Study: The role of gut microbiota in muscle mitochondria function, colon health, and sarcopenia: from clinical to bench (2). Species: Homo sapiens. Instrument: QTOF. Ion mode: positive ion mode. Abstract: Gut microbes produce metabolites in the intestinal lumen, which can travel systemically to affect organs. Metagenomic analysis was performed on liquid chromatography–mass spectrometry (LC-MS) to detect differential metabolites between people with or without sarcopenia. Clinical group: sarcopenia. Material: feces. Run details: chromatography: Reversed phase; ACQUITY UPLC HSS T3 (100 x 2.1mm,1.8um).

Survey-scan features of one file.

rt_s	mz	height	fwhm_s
274	237.110	3.1e2	5
274	337.162	5.1e2	15
274	213.149	4.1e2	8
274	332.206	3.8e2	13
274	199.133	3.1e2	11
275	479.308	1.0e3	2
275	457.326	5.7e2	2
275	316.154	4.7e2	2
275	267.121	3.2e2	5
275	291.195	2.8e2	5
275	641.353	2.8e2	6
275	351.191	1.2e3	6
275	196.097	1.2e3	6
275	325.161	8.3e2	4
275	255.159	3.8e2	16
275	286.212	3.3e2	4
276	373.173	8.0e2	6
276	95.085	4.3e2	10
276	609.326	2.4e2	2
276	180.102	8.3e2	6
276	377.170	8.1e2	3
276	108.081	7.8e2	4
276	156.101	6.2e2	5
276	361.154	6.2e2	3
276	292.227	5.2e2	3
276	321.177	5.0e2	5
276	138.092	2.9e2	2
277	216.033	1.1e3	3
277	667.366	1.1e3	3
277	237.184	1.1e3	3
277	175.006	9.3e2	3
277	448.341	8.4e2	4
277	257.009	5.7e2	3
277	245.115	5.3e2	4
277	81.070	4.6e2	12
277	226.145	4.2e2	3
277	332.996	3.8e2	2
277	327.168	3.6e2	3
277	383.203	3.6e2	8
277	343.161	3.0e2	2
